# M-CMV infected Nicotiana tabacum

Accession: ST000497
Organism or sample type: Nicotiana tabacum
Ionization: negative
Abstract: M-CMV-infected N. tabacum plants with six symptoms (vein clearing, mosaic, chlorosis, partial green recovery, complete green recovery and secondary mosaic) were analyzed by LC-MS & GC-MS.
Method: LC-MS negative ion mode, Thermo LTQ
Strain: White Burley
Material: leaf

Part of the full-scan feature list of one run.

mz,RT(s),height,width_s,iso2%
225.1,189,1.1e4,2,-
643.2,189,9.1e3,2,8
102.0,190,9.8e3,178,-
242.1,191,5.5e5,2,-
244.0,191,4.9e5,2,1
486.8,191,4.8e4,2,-
484.8,191,3.3e4,2,-
488.8,191,2.6e4,2,-
486.2,191,1.7e4,3,-
509.1,191,8.2e3,2,-
328.0,191,7.2e3,2,13
229.1,193,4.4e4,2,-
698.4,195,4.2e4,2,10
535.3,195,3.2e4,2,7
481.1,197,9.9e3,2,8
803.1,200,7.8e3,2,16
837.4,200,6.4e3,2,-
481.1,201,1.1e4,2,-
821.3,202,1.6e4,2,12
449.3,208,2.5e4,2,8
454.8,208,1.4e4,1,-
411.0,209,6.7e3,2,-
142.1,210,6.3e3,2,-
625.3,212,7.3e3,2,9
144.1,213,7.7e3,3,-
299.2,213,4.0e4,2,4
623.3,215,9.6e3,3,-
92.4,218,1.3e4,8,-
413.1,219,8.4e3,2,-
821.4,220,2.8e5,2,13
843.2,220,1.3e4,2,17
698.4,220,7.5e3,3,11
481.2,223,1.2e4,2,7
463.2,224,1.0e4,2,-
341.3,225,8.8e3,2,-
516.9,227,1.0e4,2,12
461.3,228,1.2e4,2,-
821.2,229,6.7e3,2,-
803.4,229,6.8e3,2,19
341.2,230,7.8e3,2,-
401.4,230,6.5e3,2,-
835.4,230,1.1e5,2,13
369.0,232,1.4e4,2,-
805.4,234,2.2e4,2,13
146.0,235,6.3e3,59,-
481.2,237,7.3e3,4,-
413.2,237,7.4e3,2,12
819.3,240,1.6e4,2,15
371.2,242,1.1e4,2,-
966.7,243,1.5e4,4,-
242.1,245,3.2e4,2,-
805.4,250,9.9e4,2,14
158.1,250,2.1e6,2,1
92.3,250,1.4e4,4,-
317.3,250,6.4e3,2,-
327.3,251,1.1e6,2,3
655.0,251,4.7e4,2,6
349.2,251,1.4e4,2,6
677.5,251,8.1e3,1,13
363.1,251,6.8e3,2,-
157.2,251,2.8e5,3,-
92.9,251,4.9e4,17,-
156.2,251,4.9e4,3,-
411.0,251,7.0e3,2,10
155.2,251,1.2e4,4,-
321.1,254,7.5e3,2,-
92.4,258,1.4e4,3,-
329.3,258,1.1e4,2,-
329.2,264,5.4e5,2,3
658.8,264,1.8e4,1,-
351.2,264,1.0e4,2,-
803.4,266,9.5e4,2,12
92.3,266,1.1e4,9,-
329.3,268,5.0e4,2,-
311.2,273,2.1e4,2,7
325.2,274,1.0e4,2,-
329.2,274,9.4e3,2,-
309.2,280,2.4e4,3,-
92.3,281,1.2e4,15,-
83.0,283,7.8e3,133,-
715.1,285,1.2e4,2,-
112.0,285,3.8e4,120,-
293.1,286,3.0e5,2,3
587.1,286,1.3e4,2,11
377.0,286,1.2e4,2,-
305.3,287,6.7e3,2,-
327.2,288,7.0e3,2,-
309.3,288,3.7e4,5,-
447.2,290,1.3e4,1,7
311.3,291,8.6e3,2,-
483.2,293,7.3e3,2,-
197.1,294,3.2e4,2,-
311.2,294,1.5e4,2,-
309.3,296,5.7e4,2,-
277.2,297,8.7e3,2,-
291.3,297,8.3e3,1,-
263.2,298,8.4e3,2,-
265.2,299,1.3e4,2,-
190.2,299,9.9e5,1,1
184.1,299,1.3e4,96,-
226.2,299,9.7e3,2,-
166.1,299,7.2e3,153,-
189.4,300,2.0e5,2,-
307.2,300,7.1e3,2,-
291.2,300,2.5e4,1,-
188.3,300,9.0e3,3,-
699.1,300,7.4e3,2,-
171.2,301,1.4e4,2,-
292.0,302,1.7e4,1,-
337.2,302,6.8e3,3,-
428.8,303,1.2e4,4,9
384.9,303,7.4e3,3,-
707.4,303,6.8e3,2,18
311.3,303,4.7e4,6,-
309.3,303,3.9e4,3,-
307.3,303,3.6e4,2,-
313.3,303,1.9e4,2,-
250.2,303,8.8e3,2,-
277.2,304,1.8e4,2,-
483.2,305,6.4e3,3,-
447.3,306,3.1e4,2,8
437.3,306,8.8e3,1,-
365.3,307,2.9e4,1,-
321.2,307,1.0e4,2,-
194.1,308,9.1e3,1,-
293.2,308,3.3e5,1,3
291.3,308,1.5e5,2,-
315.3,308,6.2e3,2,-
309.2,309,3.9e4,2,-
311.3,309,2.1e4,1,-
277.2,309,1.9e4,2,26
699.1,309,1.0e4,2,-
185.1,309,2.0e4,102,-
607.2,310,1.1e4,2,16
381.3,311,1.2e4,2,-
593.1,312,9.3e3,2,-
321.2,312,1.0e5,2,6
263.3,312,1.9e4,3,19
295.3,313,1.7e5,2,-
456.7,313,1.2e5,2,4
413.0,313,9.5e4,1,7
293.3,313,7.1e4,2,-
412.3,313,2.2e4,1,-
691.4,313,1.5e4,2,11
635.2,313,1.0e4,2,-
455.5,313,8.7e3,3,-
193.3,313,7.2e3,2,-
351.3,313,6.7e3,2,-
337.4,313,6.5e3,2,-
383.3,313,1.2e4,3,-
277.3,313,1.0e4,2,-
775.5,313,9.5e3,2,-
382.6,313,6.6e3,2,-
365.3,313,6.6e3,2,-
633.1,314,2.9e4,2,-
319.3,314,1.8e4,2,-
222.4,315,1.5e4,1,-
593.1,315,9.9e3,2,-
621.2,315,1.5e5,1,7
199.2,315,1.5e5,2,2
529.3,316,6.5e3,2,-
385.3,316,2.1e4,2,12
323.3,316,7.5e3,2,-
277.3,317,6.6e4,2,-
338.9,317,1.8e4,2,-
593.1,317,1.6e4,2,14
307.2,317,1.2e4,2,-
579.1,317,8.6e3,2,-
249.3,318,1.1e5,2,-
663.1,318,1.7e4,2,13
243.2,318,7.1e3,4,-
265.2,318,2.1e5,1,7
326.9,318,6.6e4,1,-
299.4,318,2.9e4,2,-
359.0,318,2.8e4,2,-
597.2,318,1.2e4,2,-
328.9,318,1.0e4,3,-
349.1,318,7.8e3,1,-
297.3,319,6.9e4,2,-
321.3,319,5.4e4,2,-
900.9,319,2.9e4,2,-
365.4,319,1.6e4,2,-
355.4,319,1.5e4,6,-
933.0,319,9.5e3,2,-
635.2,319,3.6e5,2,8
634.5,319,4.2e4,5,-
551.2,319,1.2e4,2,-
392.9,319,7.7e3,8,-
398.4,320,6.7e3,3,-
213.2,320,1.1e7,2,2
427.0,320,4.2e5,2,-
258.9,320,1.3e4,1,-
307.1,320,1.1e4,2,-
354.7,320,9.2e3,3,-
293.3,321,1.8e5,2,-
861.8,321,9.4e3,3,-
271.4,321,8.8e3,2,-
299.4,321,2.0e4,2,-
291.3,321,1.4e4,4,-
677.2,322,4.0e4,2,12
